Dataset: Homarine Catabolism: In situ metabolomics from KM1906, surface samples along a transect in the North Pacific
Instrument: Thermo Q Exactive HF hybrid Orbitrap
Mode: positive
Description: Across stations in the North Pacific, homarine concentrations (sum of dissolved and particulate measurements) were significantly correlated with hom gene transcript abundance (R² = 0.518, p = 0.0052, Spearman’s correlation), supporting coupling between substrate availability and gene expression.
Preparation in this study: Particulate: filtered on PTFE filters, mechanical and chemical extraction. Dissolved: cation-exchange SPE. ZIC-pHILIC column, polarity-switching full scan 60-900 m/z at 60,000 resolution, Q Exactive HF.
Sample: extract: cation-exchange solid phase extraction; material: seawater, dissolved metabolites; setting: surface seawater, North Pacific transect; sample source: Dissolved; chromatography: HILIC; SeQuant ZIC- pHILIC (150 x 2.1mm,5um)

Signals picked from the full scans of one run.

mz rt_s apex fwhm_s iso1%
136.100 130 5.2e4 5 -
122.060 130 4.8e4 11 -
96.056 130 4.1e4 18 -
239.984 130 3.6e4 7 -
112.087 130 3.0e4 49 -
273.102 131 8.2e4 13 -
177.066 131 6.8e4 7 -
251.991 131 4.0e4 30 -
245.222 131 3.8e4 7 -
127.112 131 2.5e4 10 -
84.081 131 2.5e4 16 -
133.076 132 4.9e4 4 -
129.102 132 4.3e4 10 -
162.055 132 3.6e4 5 -
215.139 132 3.5e4 15 -
253.097 133 7.3e4 10 -
238.097 133 4.2e4 6 -
165.102 133 3.6e4 29 -
256.072 134 7.6e4 8 -
141.091 134 7.2e4 6 -
183.113 134 6.0e4 8 -
153.021 134 5.6e4 6 -
240.123 134 4.3e4 6 -
245.149 134 2.5e4 8 -
184.087 135 8.9e4 6 -
241.155 135 8.9e4 72 -
180.065 135 8.6e4 5 -
192.102 135 8.5e4 5 -
230.140 135 8.5e4 44 -
182.118 135 8.4e4 6 -
280.060 135 8.3e4 5 -
140.107 135 8.3e4 30 -
292.060 135 8.2e4 6 -
123.081 135 8.1e4 4 -
249.123 135 8.1e4 5 -
195.113 135 8.0e4 8 -
150.085 135 7.5e4 6 -
209.129 135 7.5e4 6 -
112.095 135 7.5e4 122 -
212.128 135 7.5e4 4 -
211.108 135 7.4e4 6 -
264.181 135 7.2e4 5 -
237.102 135 7.2e4 12 -
220.133 135 7.2e4 462 -
230.045 135 6.7e4 6 -
254.045 135 6.7e4 6 -
210.112 135 6.7e4 8 -
123.055 135 6.7e4 8 -
257.056 135 6.7e4 6 -
293.092 135 6.6e4 6 -
182.081 135 6.5e4 8 -
142.086 135 6.4e4 8 -
219.076 135 6.3e4 4 -
136.039 135 6.1e4 13 -
237.066 135 6.1e4 6 -
220.097 135 6.0e4 6 -
127.087 135 5.9e4 6 -
184.097 135 5.8e4 6 -
141.102 135 5.6e4 8 -
231.076 135 5.4e4 4 -
105.070 135 5.4e4 8 -
192.065 135 5.3e4 7 -
180.021 135 5.3e4 5 -
169.097 135 5.3e4 8 -
279.076 135 5.2e4 8 -
82.053 135 5.2e4 26 -
235.108 135 5.2e4 8 -
205.061 135 5.1e4 4 -
116.071 135 5.0e4 33 -
279.134 135 5.0e4 4 -
199.133 135 5.0e4 4 -
167.082 135 4.9e4 8 -
129.091 135 4.9e4 16 -
244.060 135 4.9e4 5 -
193.097 135 4.8e4 10 -
178.086 135 4.7e4 8 -
264.077 135 4.7e4 6 -
304.175 135 4.3e4 11 -
244.263 135 4.0e4 18 -
229.061 135 3.8e4 13 -
283.071 135 3.7e4 4 -
77.039 135 3.2e4 36 -
178.050 136 8.4e4 5 -
222.112 136 8.0e4 6 -
198.066 136 8.0e4 5 -
187.097 136 7.1e4 4 -
346.175 136 7.0e4 6 -
164.071 136 6.8e4 4 -
181.097 136 6.6e4 10 -
240.077 136 6.6e4 8 -
315.301 136 6.5e4 15 -
216.123 136 5.3e4 8 -
195.087 136 5.3e4 5 -
105.045 136 4.9e4 19 -
138.066 136 4.4e4 17 -
221.071 136 4.2e4 8 -
138.085 136 4.1e4 13 -
329.280 136 3.9e4 53 -
167.045 136 3.5e4 5 -
128.071 137 2.9e4 17 -
173.129 138 5.2e4 11 -
105.044 138 2.9e4 10 -
133.134 139 5.5e4 13 -
94.029 139 4.2e4 8 -
250.051 139 3.5e4 21 -
126.128 139 1.8e4 10 -
140.082 139 1.7e4 6 -
216.095 140 4.8e4 7 -
106.053 140 3.6e4 28 -
193.102 140 3.0e4 22 -
178.123 140 2.9e4 56 -
143.107 140 2.4e4 32 -
184.108 140 2.3e4 12 -
226.054 140 1.7e4 10 -
162.066 140 2.3e4 32 -
120.058 140 2.3e4 8 -
101.108 140 2.0e4 15 -
257.153 141 4.9e4 67 -
278.903 141 3.6e4 32 -
109.076 141 2.8e4 5 -
382.130 141 2.7e4 4 -
478.865 141 2.5e4 7 -
304.248 141 2.3e4 38 -
208.935 141 2.2e4 23 -
218.139 141 2.1e4 7 -
141.983 141 2.0e4 8 -
208.181 141 1.7e4 17 -
62.982 142 7.3e4 39 -
212.212 142 4.1e4 114 -
91.051 142 3.5e4 34 -
153.102 142 2.1e4 9 -
192.096 143 7.6e4 29 -
126.074 143 3.0e4 13 -
144.927 143 2.8e4 35 -
358.235 143 2.7e4 32 -
239.128 143 2.6e4 63 -
356.880 143 2.1e4 20 -
121.040 143 2.0e4 15 -
360.248 144 8.1e4 27 -
129.102 144 3.5e4 14 -
179.064 144 2.0e4 18 -
195.113 144 1.7e4 8 -
183.169 145 2.3e4 26 -
113.079 145 1.7e4 13 -
131.162 145 1.6e4 7 -
315.190 146 7.8e4 27 -
223.957 146 4.0e4 10 -
243.055 146 3.0e4 47 -
536.165 146 2.3e4 68 -
221.071 146 2.3e4 31 -
95.019 146 2.2e4 28 -
251.223 146 2.0e4 27 -
120.081 146 1.9e4 8 -
112.112 146 1.8e4 13 -
193.134 146 1.7e4 6 -
167.045 147 1.9e4 8 -
242.967 147 1.8e4 13 -
184.060 148 4.6e4 25 -
111.067 148 2.8e4 17 -
73.065 148 2.4e4 35 -
81.070 148 2.0e4 6 -
105.044 149 3.2e4 25 -
126.066 149 2.6e4 85 -
339.088 149 2.3e4 13 -
97.992 149 2.1e4 27 -
142.004 149 1.9e4 17 -
414.063 149 1.9e4 10 -
361.253 149 1.8e4 6 -
264.159 149 1.7e4 10 -
127.112 149 1.6e4 9 -
202.975 150 6.9e4 14 -
353.936 150 4.0e4 31 -
215.045 150 3.6e4 24 -
73.085 150 3.4e4 103 -
72.045 150 2.6e4 24 -
244.002 150 2.5e4 20 -
183.149 150 2.2e4 100 -
183.113 150 1.8e4 20 -
164.034 151 4.2e4 23 -
149.013 151 2.1e4 6 -
68.050 151 1.8e4 8 -
160.133 151 1.8e4 12 -
142.097 151 1.5e4 19 -
186.066 152 5.0e4 23 -
313.177 152 3.5e4 38 -
117.066 153 1.9e4 6 -
144.077 153 1.9e4 10 -
149.071 153 1.7e4 13 -
191.053 153 6.2e4 22 -
286.117 153 5.9e4 98 -
160.097 153 2.6e4 13 -
382.877 153 2.1e4 9 -
217.118 153 1.9e4 6 -
154.123 153 1.8e4 12 -
211.096 153 1.7e4 7 -
203.139 153 1.7e4 6 -
160.023 153 1.6e4 9 -
152.128 153 1.6e4 7 -
157.122 153 1.5e4 9 -
93.070 153 1.5e4 14 -
99.092 154 3.9e4 61 -
186.149 154 2.1e4 17 -
60.058 154 1.8e4 29 -
193.134 154 1.5e4 6 -
135.055 155 3.7e4 18 -
157.170 155 2.8e4 78 -
172.039 155 1.9e4 27 -
104.107 155 1.9e4 20 -
165.066 155 1.9e4 25 -
302.305 155 1.5e4 10 -
84.056 156 4.5e4 23 -
162.033 156 2.7e4 13 -
113.060 156 2.3e4 38 -
184.133 156 2.2e4 4 -
71.050 156 2.1e4 51 -
128.144 156 1.7e4 8 -
194.997 156 1.6e4 14 -
200.968 157 2.2e4 8 -
124.097 158 3.5e4 17 -
156.991 158 2.2e4 90 -
149.117 158 2.1e4 43 -
115.050 158 1.9e4 23 -
235.119 158 1.7e4 30 -
218.936 159 2.7e4 30 -
214.984 159 2.0e4 18 -
216.123 159 2.0e4 19 -
150.091 159 2.0e4 20 -
278.211 159 1.7e4 6 -
401.887 159 1.7e4 16 -
382.130 159 1.6e4 10 -
169.097 159 1.5e4 5 -
181.122 160 2.9e4 39 -
221.105 160 2.2e4 54 -
185.154 160 2.0e4 37 -
100.040 160 1.5e4 14 -
216.159 161 1.7e4 5 -
190.069 162 1.7e4 7 -
181.097 162 1.6e4 10 -
157.097 163 2.5e4 96 -
399.891 163 1.9e4 7 -
343.154 163 1.7e4 35 -
191.081 163 1.6e4 11 -
68.050 163 1.6e4 14 -
227.212 163 1.5e4 8 -
356.279 163 1.5e4 9 -
233.186 164 3.0e4 29 -
202.107 164 1.8e4 10 -
112.112 164 1.5e4 15 -
151.112 166 2.3e4 41 -
322.910 166 1.8e4 20 -
382.877 166 1.7e4 5 -
144.077 166 1.5e4 7 -
125.060 166 1.5e4 17 -
105.045 166 3.8e4 14 -
137.035 166 2.2e4 15 -
208.170 166 1.9e4 154 -
202.144 166 1.9e4 49 -
330.264 166 1.9e4 10 -
182.118 166 1.8e4 22 -
204.123 166 1.6e4 7 -
114.105 167 2.6e4 45 -
155.045 167 2.5e4 19 -
190.061 167 1.5e4 9 -
141.983 168 2.0e4 152 -
243.207 168 2.0e4 147 -
131.090 168 1.7e4 33 -
273.254 168 1.6e4 14 -
263.041 168 1.6e4 4 -
194.997 168 1.6e4 8 -
246.243 168 1.5e4 19 -
394.353 169 1.7e4 6 -
200.968 169 1.5e4 12 -
469.938 169 1.5e4 8 -
359.205 170 1.6e4 8 -
101.108 171 2.0e4 19 -
382.877 173 1.8e4 9 -
318.300 173 1.6e4 11 -
185.117 173 1.5e4 68 -
134.071 174 2.1e4 33 -
428.276 174 1.5e4 27 -
193.095 175 2.5e4 39 -
198.149 175 2.2e4 8 -
204.066 175 2.2e4 39 -
401.887 175 1.9e4 31 -
170.154 175 1.5e4 22 -
521.358 175 1.5e4 28 -
552.871 176 2.0e4 35 -
153.057 176 2.0e4 15 -
182.081 176 1.9e4 47 -
235.080 177 3.8e4 83 -
332.186 177 2.5e4 185 -
191.081 177 1.7e4 8 -
95.019 177 1.7e4 7 -
230.065 177 1.5e4 12 -
208.934 178 2.4e4 29 -
142.004 178 1.9e4 12 -
264.159 178 1.8e4 44 -
399.891 178 1.8e4 11 -
184.097 178 1.7e4 10 -
140.071 178 1.6e4 19 -
340.348 178 1.6e4 8 -
216.159 178 1.6e4 12 -
288.253 178 1.5e4 5 -
186.149 178 1.5e4 15 -
160.023 178 1.5e4 13 -
131.075 179 8.3e4 21 -
185.173 179 1.6e4 15 -
306.181 179 1.5e4 7 -
148.097 179 2.7e4 23 -
265.061 179 2.1e4 20 -
181.014 179 2.0e4 65 -
240.065 180 4.2e4 42 -
148.039 180 1.5e4 16 -
85.051 180 1.5e4 10 -
88.096 182 1.5e4 7 -
104.037 183 1.6e4 16 -
178.050 183 1.5e4 11 -
225.134 184 2.0e4 26 -
251.985 184 1.8e4 76 -
106.065 184 1.6e4 11 -
150.128 184 1.5e4 19 -
314.147 185 1.7e4 18 -
154.123 185 1.6e4 7 -
268.154 185 1.5e4 13 -
176.071 186 3.3e4 30 -
109.076 186 2.4e4 179 -
291.105 186 1.8e4 22 -
140.082 186 1.8e4 36 -
128.071 186 1.7e4 18 -
128.143 186 1.5e4 7 -
382.877 187 1.6e4 7 -
288.289 188 3.0e4 194 -
156.044 188 2.3e4 35 -
145.097 188 1.9e4 10 -
240.232 188 1.8e4 18 -
113.079 189 2.0e4 31 -
416.373 189 1.5e4 16 -
190.061 190 1.5e4 25 -
88.022 190 1.5e4 14 -
232.072 191 2.3e4 34 -
227.212 192 1.5e4 15 -
339.088 193 2.0e4 132 -
322.910 193 1.7e4 25 -
141.091 194 2.2e4 31 -
155.081 194 1.7e4 24 -
334.310 194 1.7e4 21 -
134.081 194 1.6e4 18 -
358.234 194 1.6e4 6 -
371.327 194 1.6e4 23 -
93.104 195 3.1e4 19 -
111.067 195 2.8e4 25 -
709.515 195 2.1e4 18 -
139.075 195 2.1e4 23 -
123.117 195 2.1e4 60 -
289.248 195 2.1e4 53 -
189.148 195 1.8e4 9 -
194.997 195 1.6e4 30 -
73.040 195 1.6e4 5 -
265.061 195 1.5e4 15 -
113.071 195 3.0e4 29 -
179.064 195 2.4e4 54 -
73.065 195 2.3e4 104 -
227.312 195 2.2e4 88 -
153.066 195 1.7e4 32 -
160.133 196 1.6e4 20 -
153.077 197 1.7e4 41 -
208.181 197 1.7e4 16 -
171.055 197 1.7e4 24 -
185.154 197 1.5e4 6 -
126.128 198 1.7e4 24 -
105.070 198 1.7e4 26 -
208.108 199 5.0e4 22 -
185.092 199 2.3e4 30 -
115.076 199 2.1e4 54 -
135.055 200 3.0e4 26 -
108.045 200 1.8e4 31 -
416.373 200 1.7e4 22 -
438.379 201 2.1e4 82 -
106.065 201 1.8e4 19 -
104.037 201 1.6e4 8 -
158.096 203 2.1e4 151 -
394.352 203 1.9e4 9 -
168.065 203 1.9e4 16 -
126.074 203 1.8e4 114 -
218.211 203 1.7e4 48 -
170.154 204 1.7e4 31 -
104.107 204 1.7e4 10 -
230.065 204 1.6e4 10 -
121.053 205 4.6e4 24 -
177.066 205 3.8e4 52 -
75.094 205 2.4e4 71 -
101.079 205 1.9e4 27 -
100.040 205 1.6e4 7 -
165.139 206 1.9e4 82 -
180.982 206 1.7e4 49 -
382.130 206 1.6e4 17 -
143.107 208 2.2e4 74 -
302.305 208 1.7e4 36 -
109.065 208 1.7e4 25 -
208.934 208 1.7e4 28 -
